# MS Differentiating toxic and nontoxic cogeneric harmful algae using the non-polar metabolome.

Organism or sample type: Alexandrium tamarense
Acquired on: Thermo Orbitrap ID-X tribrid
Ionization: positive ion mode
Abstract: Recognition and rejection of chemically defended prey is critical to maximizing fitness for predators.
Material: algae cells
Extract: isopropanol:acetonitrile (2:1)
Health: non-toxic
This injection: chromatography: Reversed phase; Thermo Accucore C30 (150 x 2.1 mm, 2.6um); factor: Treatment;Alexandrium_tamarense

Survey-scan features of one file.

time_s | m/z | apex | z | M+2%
317 | 999.643 | 9.5e5 | - | -
317 | 1482.018 | 7.1e5 | 1 | 61
317 | 1815.212 | 6.9e5 | 1 | 108
317 | 982.627 | 6.7e5 | 1 | 26
318 | 888.572 | 3.9e5 | 1 | -
319 | 1142.823 | 7.3e5 | 1 | 45
319 | 1055.656 | 4.8e5 | 1 | 48
319 | 515.413 | 4.5e5 | 1 | -
319 | 1817.060 | 4.4e5 | - | -
319 | 1863.126 | 4.2e5 | 1 | -
320 | 894.528 | 1.4e6 | 1 | -
320 | 659.572 | 1.2e6 | 1 | -
320 | 1840.049 | 1.2e6 | 1 | -
320 | 532.439 | 1.1e6 | 1 | -
320 | 887.569 | 8.1e5 | - | -
320 | 1088.833 | 5.9e5 | 1 | 47
320 | 560.471 | 5.7e5 | 1 | -
320 | 1905.173 | 5.6e5 | 1 | -
320 | 1727.121 | 2.1e6 | 1 | 78
320 | 1548.026 | 3.9e5 | 1 | -
321 | 998.648 | 2.0e6 | - | -
321 | 840.573 | 5.8e5 | 1 | -
322 | 1572.027 | 2.1e6 | 1 | 65
322 | 788.619 | 3.9e5 | - | -
322 | 765.543 | 3.8e5 | - | -
322 | 1253.987 | 3.4e5 | - | -
322 | 564.535 | 1.5e6 | 1 | 7
322 | 1551.048 | 9.0e5 | 1 | 29
322 | 1595.102 | 7.9e5 | 1 | 78
322 | 1550.043 | 5.6e5 | - | -
322 | 546.525 | 4.4e5 | 1 | -
322 | 1532.034 | 4.2e5 | 1 | -
322 | 1376.882 | 3.8e5 | 1 | -
322 | 1637.150 | 3.7e5 | 1 | 109
323 | 289.216 | 8.9e5 | - | -
323 | 590.514 | 5.2e5 | 1 | -
323 | 526.519 | 2.4e6 | 1 | 6
323 | 679.470 | 1.0e6 | 1 | 26
323 | 685.551 | 8.5e5 | - | -
323 | 714.521 | 6.9e5 | 1 | -
323 | 1834.062 | 5.3e5 | 1 | 72
323 | 731.484 | 4.6e5 | 1 | -
323 | 632.561 | 4.0e5 | 1 | -
323 | 646.541 | 3.7e5 | - | -
324 | 623.503 | 2.6e6 | 1 | 19
324 | 756.635 | 2.1e6 | 1 | 12
324 | 702.547 | 5.9e5 | - | -
324 | 948.671 | 4.7e5 | - | -
324 | 908.740 | 4.4e5 | - | -
325 | 1299.047 | 1.6e6 | 1 | 41
325 | 1566.039 | 2.4e6 | 1 | 75
326 | 632.525 | 1.4e6 | 1 | -
326 | 385.274 | 7.0e5 | 1 | -
326 | 1549.032 | 5.0e5 | - | -
326 | 1850.056 | 1.9e6 | 1 | 110
326 | 947.514 | 1.7e6 | 1 | 23
326 | 1588.021 | 7.9e5 | 1 | 74
326 | 1611.097 | 7.1e5 | 1 | 62
326 | 643.521 | 6.6e5 | 1 | -
326 | 311.237 | 5.3e5 | 1 | -
326 | 728.619 | 4.4e5 | - | -
326 | 1653.144 | 4.1e5 | 1 | -
326 | 999.625 | 3.8e5 | - | -
326 | 703.551 | 3.4e5 | - | -
327 | 1026.653 | 2.8e6 | 1 | 26
327 | 923.517 | 1.3e6 | - | -
327 | 868.535 | 7.1e5 | 1 | 39
327 | 800.604 | 5.8e5 | 1 | -
327 | 173.448 | 5.8e5 | - | -
327 | 881.543 | 5.2e5 | 1 | -
327 | 970.590 | 5.2e5 | 1 | -
327 | 1015.638 | 5.1e5 | 1 | -
327 | 742.635 | 4.0e5 | 1 | -
327 | 909.519 | 3.9e5 | 1 | -
327 | 1071.646 | 3.5e5 | - | -
327 | 667.530 | 1.4e6 | 1 | -
327 | 649.520 | 6.9e5 | 1 | -
327 | 693.614 | 6.1e5 | 1 | -
327 | 782.593 | 5.9e5 | 1 | -
327 | 939.548 | 5.7e5 | 1 | -
327 | 1325.063 | 3.9e5 | 1 | 43
328 | 1330.018 | 2.0e6 | 1 | 48
328 | 779.565 | 1.4e6 | 1 | 12
328 | 452.483 | 1.4e6 | 1 | -
328 | 923.553 | 1.1e6 | 1 | -
328 | 1592.054 | 4.4e5 | 1 | 75
328 | 711.567 | 3.4e5 | - | -
328 | 1054.777 | 3.3e5 | 1 | -
328 | 719.630 | 1.5e6 | 1 | 16
328 | 339.289 | 8.4e5 | 1 | -
328 | 1356.034 | 6.9e5 | 1 | 58
328 | 1056.627 | 5.7e5 | 1 | 30
328 | 848.692 | 3.4e5 | 1 | -
329 | 886.677 | 4.3e5 | 1 | 31
330 | 705.486 | 4.3e5 | 1 | -
331 | 838.634 | 3.2e6 | 1 | 21
331 | 956.755 | 4.2e5 | 1 | -
331 | 889.511 | 3.8e5 | - | -
331 | 1082.802 | 3.4e5 | 1 | 28
331 | 815.559 | 2.7e6 | 1 | 18
331 | 638.514 | 1.7e6 | 1 | 10
331 | 851.568 | 6.1e5 | 1 | 19
332 | 615.438 | 1.5e6 | 1 | 10
332 | 479.392 | 5.6e5 | 1 | -
332 | 764.574 | 3.8e5 | 1 | 17
333 | 478.389 | 1.7e6 | - | -
334 | 492.405 | 7.7e5 | - | -
335 | 436.342 | 1.5e6 | 1 | 5
336 | 413.266 | 9.6e5 | - | -
336 | 416.373 | 5.2e5 | 1 | -
336 | 393.298 | 3.4e5 | 1 | -
337 | 563.465 | 2.6e6 | 1 | 7
337 | 1103.940 | 2.2e6 | 1 | 33
337 | 583.633 | 5.1e5 | - | -
338 | 569.617 | 1.5e6 | 1 | -
338 | 558.509 | 1.0e6 | 1 | -
338 | 1129.956 | 1.3e6 | 1 | 25
338 | 1471.155 | 5.5e5 | 1 | -
339 | 998.667 | 8.3e5 | 1 | 37
339 | 913.712 | 5.6e5 | - | -
340 | 1816.387 | 7.7e5 | 1 | 82
340 | 931.181 | 3.7e5 | 1 | -
340 | 1226.835 | 3.3e5 | - | -
341 | 1497.171 | 1.1e6 | 1 | 62
341 | 549.488 | 9.9e5 | 1 | -
341 | 483.516 | 9.0e5 | - | -
341 | 173.448 | 6.3e5 | - | -
341 | 1326.866 | 4.4e5 | 1 | -
341 | 1151.016 | 3.6e5 | - | -
341 | 1048.000 | 3.5e5 | 1 | -
341 | 906.682 | 3.5e5 | - | -
341 | 657.468 | 3.4e5 | - | -
341 | 1155.971 | 2.4e6 | 1 | 38
341 | 879.600 | 8.8e5 | 1 | 28
341 | 832.607 | 8.8e5 | 1 | 24
341 | 1042.792 | 4.2e5 | 1 | -
342 | 673.588 | 1.1e6 | 1 | -
342 | 925.568 | 7.4e5 | - | -
342 | 1069.982 | 4.9e5 | 1 | 32
342 | 507.525 | 2.5e6 | 1 | -
342 | 634.541 | 2.1e6 | 1 | 8
342 | 715.527 | 1.9e6 | 1 | 13
342 | 526.567 | 1.7e6 | 1 | 8
342 | 738.603 | 1.2e6 | 1 | 9
342 | 962.011 | 7.9e5 | 1 | 26
342 | 695.570 | 7.3e5 | 1 | -
342 | 871.786 | 6.3e5 | 1 | -
342 | 718.646 | 6.1e5 | 1 | -
342 | 503.491 | 5.9e5 | 1 | -
342 | 1205.986 | 3.8e5 | 1 | -
342 | 525.547 | 3.6e5 | - | -
342 | 707.593 | 3.4e5 | 1 | -
343 | 594.630 | 9.1e5 | 1 | -
343 | 926.572 | 7.0e5 | 1 | -
343 | 639.496 | 6.6e5 | 1 | -
343 | 665.533 | 5.3e5 | - | -
343 | 554.598 | 4.5e5 | 1 | -
343 | 665.512 | 1.5e6 | 1 | -
343 | 988.724 | 1.4e6 | 1 | 24
343 | 608.645 | 7.5e5 | 1 | -
343 | 800.604 | 4.8e5 | 1 | 25
343 | 1526.075 | 3.9e5 | 1 | -
343 | 938.624 | 3.7e5 | - | -
343 | 1330.018 | 3.4e5 | 1 | 57
344 | 1058.802 | 1.4e6 | 1 | 29
344 | 1072.817 | 1.0e6 | 1 | 23
344 | 852.517 | 6.5e5 | 1 | -
344 | 1417.123 | 3.6e5 | 1 | 73
344 | 778.667 | 3.0e6 | 1 | 16
344 | 820.714 | 2.1e6 | 1 | 14
344 | 950.637 | 1.1e6 | 1 | 24
344 | 1420.049 | 8.8e5 | 1 | 44
344 | 1016.755 | 6.9e5 | 1 | -
344 | 688.588 | 5.1e5 | 1 | -
344 | 993.679 | 4.5e5 | 1 | -
344 | 871.498 | 4.2e5 | 1 | -
345 | 936.622 | 2.1e6 | 1 | 20
345 | 766.577 | 8.9e5 | - | -
345 | 834.730 | 8.9e5 | 1 | 26
345 | 1029.654 | 4.3e5 | 1 | -
346 | 942.549 | 2.6e6 | 1 | 8
346 | 938.541 | 2.7e6 | - | -
346 | 961.530 | 2.2e6 | 1 | 21
346 | 1878.088 | 7.3e5 | 1 | -
347 | 767.581 | 6.0e5 | - | -
347 | 686.572 | 6.2e5 | 1 | -
348 | 1038.739 | 2.3e6 | 1 | 37
348 | 1066.771 | 1.8e6 | 1 | 25
348 | 1108.817 | 3.3e6 | 1 | 27
348 | 1122.833 | 2.0e6 | 1 | 34
348 | 1043.695 | 6.5e5 | 1 | 44
349 | 566.551 | 2.6e6 | 1 | 10
349 | 548.540 | 8.5e5 | 1 | 9
349 | 588.533 | 8.9e5 | 1 | -
349 | 806.591 | 6.9e5 | 1 | 18
349 | 653.656 | 4.8e5 | 1 | -
350 | 649.517 | 4.5e5 | 1 | 13
351 | 644.561 | 6.5e5 | 1 | -
351 | 983.574 | 5.1e5 | 1 | 18
351 | 672.593 | 3.9e5 | 1 | -
